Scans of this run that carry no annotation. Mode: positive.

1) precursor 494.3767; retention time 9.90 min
90.9780 65
185.1152 67
207.9895 52
209.1564 54
226.9551 180
241.1354 67
254.2926 59
265.1743 52
270.3131 68
294.9478 76
313.2768 88
351.3423 58
356.9036 57
362.9254 52
371.1684 54
437.2384 64
441.3218 64
448.2512 74
449.1364 54
453.3332 999
453.7982 62
453.8556 69
454.3375 572
454.3900 79
455.1284 61
455.3354 130
459.3327 52
462.8154 52
465.8043 62
473.2385 55
474.3431 79
491.4328 62
491.7903 67
492.3376 100
492.4745 55
492.5493 157

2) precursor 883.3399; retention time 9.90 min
173.1181 81
174.1198 70
226.9518 246
245.1165 73
270.2473 82
329.1620 81
341.2031 78
380.4078 91
406.3446 84
424.1711 70
435.1892 79
453.2716 76
453.3336 999
454.3330 487
455.3355 113
456.3040 79
464.3408 86
466.5404 70
467.3432 158
469.2910 103
471.1014 113
472.1103 71
472.8014 100
474.4298 74
477.3168 94
481.2161 94
483.3532 78
514.3209 81
522.5930 84
560.1705 81
592.2650 73
610.9153 71
647.9432 73
707.4611 84
747.9136 74
815.4535 74

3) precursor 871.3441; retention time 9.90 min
206.2022 42
226.9496 106
228.2074 35
243.9402 35
253.8738 35
315.2348 49
336.9267 35
337.1093 40
363.2629 49
377.2393 39
385.1853 46
395.3479 37
402.4666 40
412.9988 37
423.2903 37
423.3435 36
430.9130 38
441.2898 62
441.3340 999
442.2984 84
442.3388 273
443.3345 41
444.3581 37
449.3431 43
452.0471 37
453.3338 873
454.3363 283
455.2799 78
455.3470 102
456.2780 49
508.5916 47
581.9266 37
593.3115 37
799.5036 39
830.0468 37
836.6478 36

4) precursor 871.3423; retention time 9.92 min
125.1366 44
158.9661 93
189.1691 58
226.9514 128
239.8703 57
252.2406 44
284.9114 45
285.1802 59
312.3057 57
329.2418 54
353.1692 46
362.0203 54
366.1898 46
397.7499 54
430.9016 66
435.3724 51
441.3341 919
442.3343 338
443.3351 58
453.2908 48
453.3348 999
454.2505 55
454.3356 360
455.2695 77
455.3425 72
456.2712 46
459.3673 45
472.8971 50
493.3455 46
494.3627 44
510.3799 47
510.5688 44
522.5866 72
619.4355 53
662.9946 55
868.5436 44

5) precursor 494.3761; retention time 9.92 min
161.0934 81
211.1675 81
216.7946 77
226.9467 138
231.7841 81
242.2866 79
243.2851 91
243.3068 87
254.8803 93
255.2267 79
263.2434 79
270.3065 95
308.1870 77
309.2395 83
313.2877 87
324.2559 91
333.7637 130
349.3610 81
350.3512 75
352.3469 83
362.9279 75
367.2112 87
372.2354 77
383.3288 73
419.3448 101
447.2747 75
449.2002 77
453.3348 999
454.3341 433
455.3361 187
462.2181 116
491.2216 93
491.2569 73
491.2922 73
492.2960 136
492.5529 215

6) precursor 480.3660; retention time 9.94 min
137.1274 24
160.0821 29
166.0437 25
173.0083 24
180.9824 33
195.1775 27
210.2085 29
242.2866 43
254.2838 49
256.3024 50
273.2230 36
282.3240 35
300.6902 36
310.3463 26
311.3041 29
329.1298 24
344.2097 29
345.1740 29
366.7917 39
405.3226 24
408.3733 23
438.3172 31
438.8132 25
440.3361 24
441.3340 999
441.4151 27
442.3388 286
443.3362 48
464.4270 26
465.3582 24
474.7944 26
477.2433 28
477.3088 28
478.3146 26
478.5006 37

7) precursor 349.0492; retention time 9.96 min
107.0691 493
107.0897 728
124.1102 592
227.0576 567
237.7820 481
248.0575 555
320.0232 506
344.2798 592
346.0916 641
347.1196 432
347.1642 999
347.2079 469
347.2600 580

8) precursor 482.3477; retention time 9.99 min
135.0404 31
153.0479 34
200.8482 33
229.2701 29
242.2804 28
256.2897 38
282.3207 33
372.9153 34
397.1865 32
399.1760 31
406.1525 30
412.2918 43
422.2636 31
439.0717 36
441.2845 33
441.3342 145
442.3308 27
443.3343 34
444.8411 32
446.3366 31
448.1337 39
464.5255 32
465.3239 38
471.0553 32
479.3287 50
480.3250 134
480.4398 34
480.5501 999
482.3469 33

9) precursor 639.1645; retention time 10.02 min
181.1243 394
226.9516 999
227.9563 240
259.0881 432
265.9625 442
293.1631 577
300.9767 432
316.2675 355
327.8456 346
347.1696 480
357.8330 336
398.3532 394
402.9501 384
420.2212 480
420.4130 432
423.3274 384
437.8797 336
447.2745 384
498.8950 423
503.2249 375
569.3099 259
570.3134 577
575.4258 375
579.3135 346
579.4094 423
606.9183 413
607.4283 490
635.5368 346
636.3799 432
636.5356 346
637.4091 471
637.4650 384

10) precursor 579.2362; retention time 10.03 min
109.1029 57
151.1507 57
158.9613 61
159.1342 56
183.0820 53
226.9502 45
227.9581 69
238.9002 48
255.2870 50
259.0977 53
282.2871 66
287.2608 50
291.1898 149
292.1969 130
293.2108 110
294.2019 52
309.2404 282
373.1535 43
378.8182 45
439.9769 43
440.1564 56
441.1632 48
442.3294 37
444.9122 45
446.2313 56
474.7981 57
541.3678 40
543.3503 37
561.4527 61
576.3639 35
576.3799 109
576.4169 90
576.8893 61
577.3785 126
577.4440 999

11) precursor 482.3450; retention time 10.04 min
105.0748 49
130.1208 49
137.0482 58
148.1174 43
158.9600 33
171.1391 51
175.0771 40
232.1295 45
243.2818 48
247.2055 46
254.2863 45
256.2864 38
282.3105 43
288.9362 52
331.1908 38
336.3645 41
343.2097 47
380.4274 48
384.1667 41
413.2660 38
415.0034 41
432.2262 44
439.2884 40
441.3293 74
442.3283 48
443.3604 49
446.7737 38
450.0819 40
464.5178 36
478.4656 63
479.2364 36
480.3227 71
480.4146 41
480.4541 45
480.5490 999
482.3468 52

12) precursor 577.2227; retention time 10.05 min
160.9647 203
177.1080 171
185.0830 154
189.8019 179
207.1046 195
226.9533 162
237.2178 154
259.1555 158
268.9541 171
270.2804 223
282.3074 199
283.2579 171
291.1943 999
293.2011 162
303.1733 166
306.8958 207
309.2417 426
344.2468 158
348.1755 199
371.1574 227
390.3509 166
435.6591 195
438.2508 207
441.3015 276
467.3482 150
485.3849 191
519.1939 175
536.3057 211
539.1299 166
565.3787 158
565.6673 158
573.3278 154
574.3622 158
574.4445 154
575.3704 556
575.7190 199

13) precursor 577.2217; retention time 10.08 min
127.0746 203
127.1127 241
158.9590 203
158.9791 218
189.1067 241
197.9767 213
207.0976 213
226.9545 454
240.2687 213
243.1803 289
255.2338 213
277.2154 223
291.1945 999
307.9015 208
308.8855 203
309.2382 369
321.8817 223
350.1883 227
352.9197 227
403.3750 237
422.3508 199
430.9254 251
442.3024 194
444.3640 227
444.8592 194
446.3295 203
450.2735 256
464.1326 218
502.1246 199
508.7687 237
519.6897 218
525.3488 203
573.8488 203
574.4113 246
575.3552 308
575.4282 757

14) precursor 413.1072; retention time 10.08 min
95.0840 337
130.0804 257
147.1145 270
151.0900 257
161.1318 243
171.0017 344
175.0329 398
177.1641 392
183.1419 283
213.1538 270
272.2116 290
301.1434 331
314.2122 392
315.1689 337
344.2550 283
371.1648 385
375.2876 236
395.3546 230
396.3292 304
397.3344 304
410.3499 230
410.4665 999
411.2915 317
411.3419 189
411.4782 621

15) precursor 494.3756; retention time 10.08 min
158.9641 404
200.1021 404
222.9983 333
226.9484 999
242.2834 282
243.2796 224
245.7598 282
252.2128 256
275.2144 346
284.2610 256
297.0924 263
349.1575 237
362.9572 282
369.2362 288
389.3224 282
401.7778 256
413.2593 282
414.2688 250
437.2344 263
447.7896 307
451.3341 263
453.3289 166
453.7811 231
455.3170 333
463.7725 307
473.3963 263
476.3366 250
480.5416 243
487.0198 224
491.2430 192
492.1630 301
492.3069 474
492.5447 250

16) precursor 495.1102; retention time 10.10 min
154.9921 206
158.9611 202
186.2249 202
209.0478 206
220.9462 293
226.9521 999
235.1324 170
240.2748 270
270.3105 289
284.3011 197
288.9269 193
289.9088 202
293.7231 202
357.9104 211
362.3393 165
362.9229 193
363.9283 179
364.2055 183
395.2068 188
411.1662 229
414.2808 284
425.8957 243
437.2332 215
452.4719 197
453.7766 170
455.3211 202
463.2838 206
467.2029 188
475.3106 179
478.4757 174
492.3021 174
492.5999 174
493.2293 188
493.2943 165
493.5533 307

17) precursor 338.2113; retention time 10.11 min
96.0899 296
98.1018 259
100.0809 254
111.1163 433
113.1330 227
114.0939 233
121.0939 201
128.1086 270
129.1310 254
132.9926 338
149.1344 190
156.1413 418
157.1600 206
167.1744 190
168.1484 328
182.1601 217
184.1667 402
192.1869 238
195.1808 254
198.1827 259
205.1924 227
212.1988 328
226.2163 391
254.2503 344
254.2871 211
261.0980 227
265.2530 190
282.2780 196
296.3106 259
297.2295 227
303.3047 529
321.3134 999
322.3202 587
322.3923 227
323.3256 233
329.2065 233

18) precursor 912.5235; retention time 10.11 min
135.0824 32
226.9500 22
265.9601 25
279.1271 23
295.9374 24
362.9229 21
391.2841 29
400.2154 23
409.2315 32
414.3076 25
441.2481 21
444.2254 23
451.3592 23
456.2855 22
467.3578 35
469.3044 28
475.3726 21
480.5239 22
495.2951 26
516.5140 24
520.2476 22
520.5846 22
522.5955 999
522.7315 22
523.5984 549
523.9582 21
524.6003 112
525.3165 24
525.3920 24
544.8483 23
583.3890 24
658.3975 25
891.4809 25
908.5920 26
909.6383 22
910.6597 29

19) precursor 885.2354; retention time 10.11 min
174.0338 22
189.0280 25
226.9494 34
246.0842 23
267.1134 24
302.1629 23
325.1604 21
342.8605 23
364.8857 22
399.2565 23
410.4787 30
413.2648 351
413.3381 33
414.2716 113
415.2786 23
441.3238 24
443.3199 22
469.3562 22
473.1061 21
483.3462 27
492.5580 41
494.5621 127
495.2986 999
495.3937 39
495.5664 44
496.3027 380
497.3047 79
498.9276 26
511.0873 22
522.6016 32
523.2933 22
536.3253 22
544.5324 24
684.1981 22
801.8096 24
881.6005 40

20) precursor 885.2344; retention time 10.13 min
218.0833 87
226.9461 117
265.9663 93
269.9864 59
360.0320 71
361.1846 124
410.4640 53
413.2666 433
413.3519 60
414.2669 108
414.3073 57
452.2430 60
453.3830 56
460.9904 53
479.3987 53
484.1687 57
491.4077 65
492.5449 78
493.3235 60
494.5675 233
495.2982 999
495.5696 90
496.3043 367
498.8961 93
522.5970 56
550.6793 57
577.4465 76
596.0989 57
610.1500 65
704.1533 55
808.3196 55
816.5503 59
817.5230 57
821.5908 76
883.3643 56
883.5949 53

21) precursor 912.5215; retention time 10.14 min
158.9646 24
198.9970 27
220.9344 24
226.9450 30
242.9287 24
259.1655 25
278.9075 27
296.9994 25
300.9911 24
315.1508 23
405.1231 34
413.2669 34
430.9583 29
441.2896 24
471.3542 23
490.3583 24
495.2932 25
495.7672 23
518.2654 24
519.6287 24
519.9068 23
522.2390 28
522.5951 999
523.2929 25
523.5972 443
523.6575 34
524.3770 24
524.6002 111
569.8362 23
577.4561 35
597.3824 23
709.8735 24
777.5276 23
909.6517 33
910.6464 39
910.7101 24

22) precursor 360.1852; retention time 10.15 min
90.9747 348
135.0918 521
157.8521 374
158.9646 929
203.0663 313
226.9524 999
239.1474 391
331.8372 330
341.1718 356
341.8816 400

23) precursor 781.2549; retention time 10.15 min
132.9882 56
189.0192 70
226.9495 90
243.0657 56
278.1210 66
289.1202 76
291.1894 76
305.2501 66
315.1692 53
319.1564 56
322.1927 53
329.1780 58
348.7749 54
360.3349 58
371.2585 60
391.2803 986
392.1946 61
392.2832 212
393.2915 123
403.2408 65
409.3005 56
413.2663 999
414.2715 297
415.2803 102
417.2909 66
441.2939 86
459.3478 58
461.3846 57
517.3428 54
577.4483 94
578.4529 81
728.7319 58
741.5632 56
744.0202 65
777.5690 95
778.5747 90

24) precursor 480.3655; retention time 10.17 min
155.0592 391
157.1403 556
171.0045 525
185.9999 464
195.0699 402
203.1429 432
225.0419 381
226.2526 464
229.2710 422
254.2920 546
258.2813 443
270.3174 391
285.1578 402
339.1493 412
346.1707 402
365.0882 371
371.1511 412
374.1746 505
390.6787 412
411.2394 669
414.3730 412
416.3199 381
418.2916 484
423.1164 453
425.1779 484
427.1993 546
431.2853 453
436.4877 432
441.2932 453
441.3267 402
442.3053 402
442.3447 484
468.7707 546
477.1844 412
477.3227 917
478.3276 999

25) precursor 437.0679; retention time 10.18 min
179.0314 584
232.9924 435
300.9643 396
320.8599 366
355.2080 425
360.3150 267
369.1912 356
371.1661 564
375.3188 356
394.2941 425
395.2787 366
401.3395 366
416.2833 366
423.3579 445
432.0295 485
434.2918 425
435.1458 415
435.2786 999
435.3288 415

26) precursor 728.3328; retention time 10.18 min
135.0086 68
150.1279 93
153.1618 79
184.8887 115
220.9349 71
223.1501 126
226.9559 146
230.8981 93
239.8219 80
245.1084 71
252.8783 121
253.0735 71
255.9276 73
256.2111 75
261.1402 90
265.9637 108
279.1569 141
288.9240 84
314.1702 73
343.1485 79
354.9118 95
359.4137 73
360.2309 86
379.2267 91
384.2543 70
391.2836 999
392.2815 326
393.2888 97
394.2822 70
502.4239 73
524.8476 68
595.8768 84
611.4055 68
615.4571 88
640.4457 84
681.4014 75

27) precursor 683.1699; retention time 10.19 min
107.0881 476
130.1577 523
193.0848 476
199.1266 487
218.0837 464
226.9496 999
235.1267 523
259.1309 523
298.2821 583
313.1269 690
326.1772 547
351.0718 511
369.1639 487
375.2070 452
377.9837 630
379.9169 535
388.8556 702
416.9048 452
424.8878 392
477.3192 428
518.5068 428
547.1742 452
570.8546 476
577.4554 607
613.3400 392
623.4316 464
679.4703 464
680.2278 832
680.4656 690
680.5258 452
681.4023 773

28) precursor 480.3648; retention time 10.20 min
131.0785 430
133.0843 411
149.1303 457
171.1264 504
212.2102 345
226.2558 373
228.2662 373
233.9649 392
240.2653 420
243.2885 719
254.2805 999
255.2970 355
256.2987 392
259.2808 364
269.2446 383
275.1017 336
284.2975 345
301.9136 336
305.7606 579
327.0648 336
352.7883 355
365.1781 373
392.2842 448
395.1194 355
424.3361 355
436.6779 392
441.2966 392
444.3172 411
460.8065 392
463.4372 485
464.5151 411
470.1278 420
477.2876 355
477.3204 644
478.2825 514
480.3707 430

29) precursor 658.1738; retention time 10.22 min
147.0853 583
150.1397 535
156.9852 488
184.8882 488
201.1250 619
202.1366 476
214.1511 619
226.9501 666
228.1418 476
229.0896 512
230.1632 535
246.1478 821
247.1751 476
251.0696 500
252.8825 559
256.1305 523
271.0804 571
275.1412 547
292.1535 964
297.0575 535
306.1574 476
311.9193 523
348.2798 607
375.1558 595
426.2690 571
457.2632 488
458.8519 559
474.2965 512
486.2854 512
514.3311 535
598.4244 833
599.3995 999
608.3665 523
611.9058 523
626.4745 547
655.3982 500

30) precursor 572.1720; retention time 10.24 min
111.1162 124
123.9420 160
173.0715 118
175.1110 268
200.9558 142
202.1210 284
217.0823 118
219.0306 129
220.1329 263
223.2181 124
226.9547 118
230.1173 118
237.2196 134
248.1265 134
253.0761 126
287.2561 550
288.1196 139
288.2682 145
289.2617 124
297.1812 147
348.1433 129
349.1497 121
367.2382 126
375.1291 126
400.2455 347
417.2616 124
460.2672 234
492.3347 134
497.9187 137
507.2994 155
513.3839 145
558.1956 121
569.3134 999
569.3766 160
569.7935 126
570.3152 528

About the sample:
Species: Cyanobacteria
Acquired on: maXis
Preparation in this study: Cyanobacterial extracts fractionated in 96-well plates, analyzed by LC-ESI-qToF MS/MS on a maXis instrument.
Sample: method: LC-ESI-qToF MS/MS, maXis
Title: Cyanobacteria
